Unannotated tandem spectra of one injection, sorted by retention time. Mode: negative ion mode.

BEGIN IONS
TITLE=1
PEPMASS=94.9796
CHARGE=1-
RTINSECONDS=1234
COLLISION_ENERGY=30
76.9689 100
94.9796 26
END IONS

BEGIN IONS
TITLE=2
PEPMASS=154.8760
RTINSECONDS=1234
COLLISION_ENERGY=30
59.0128 100
END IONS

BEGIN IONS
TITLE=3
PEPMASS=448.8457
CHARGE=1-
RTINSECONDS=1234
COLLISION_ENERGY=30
412.8248 100
END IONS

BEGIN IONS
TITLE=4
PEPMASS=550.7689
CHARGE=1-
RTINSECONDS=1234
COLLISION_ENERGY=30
53.0622 2
63.0121 2
192.7769 2
213.0228 2
226.9077 3
226.9202 4
272.3178 2
274.8807 10
300.0349 3
508.8144 2
532.7581 52
550.7693 100
END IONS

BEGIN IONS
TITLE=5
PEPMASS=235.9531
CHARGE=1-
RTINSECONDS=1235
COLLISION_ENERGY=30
61.9872 100
END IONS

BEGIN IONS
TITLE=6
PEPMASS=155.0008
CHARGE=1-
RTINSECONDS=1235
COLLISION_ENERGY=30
59.0127 100
END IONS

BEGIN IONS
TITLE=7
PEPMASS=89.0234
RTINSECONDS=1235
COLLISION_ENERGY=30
54.9909 1
60.9920 4
71.0128 4
80.9243 1
87.0078 1
89.0234 100
END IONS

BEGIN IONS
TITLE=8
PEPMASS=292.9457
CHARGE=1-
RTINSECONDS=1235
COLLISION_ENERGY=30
232.9244 25
274.8809 100
END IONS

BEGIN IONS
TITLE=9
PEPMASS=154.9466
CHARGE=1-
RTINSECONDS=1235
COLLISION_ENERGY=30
59.0128 100
154.9465 16
END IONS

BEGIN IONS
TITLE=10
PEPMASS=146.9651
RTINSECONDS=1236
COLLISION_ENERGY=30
52.7440 9
60.1421 9
61.9873 100
64.0255 8
69.3569 9
71.6161 8
99.9877 10
107.7071 8
112.7657 10
113.3412 9
115.6784 9
126.1981 9
127.2270 11
145.4130 10
END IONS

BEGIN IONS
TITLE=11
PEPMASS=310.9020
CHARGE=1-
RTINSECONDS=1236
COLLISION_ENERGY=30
274.8806 100
292.8912 56
END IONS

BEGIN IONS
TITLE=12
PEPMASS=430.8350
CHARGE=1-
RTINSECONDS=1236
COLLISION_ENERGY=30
412.8248 100
END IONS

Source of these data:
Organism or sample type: Mus musculus
Instrument: Thermo Q Exactive HF-X Orbitrap
Preparation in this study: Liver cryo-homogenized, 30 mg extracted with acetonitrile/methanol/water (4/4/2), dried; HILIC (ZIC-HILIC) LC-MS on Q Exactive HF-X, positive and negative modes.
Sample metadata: material: Liver; method: HILIC negative mode; treatment: fed (control); extract: acetonitrile/methanol/water 4/4/2; genotype: wild type
Data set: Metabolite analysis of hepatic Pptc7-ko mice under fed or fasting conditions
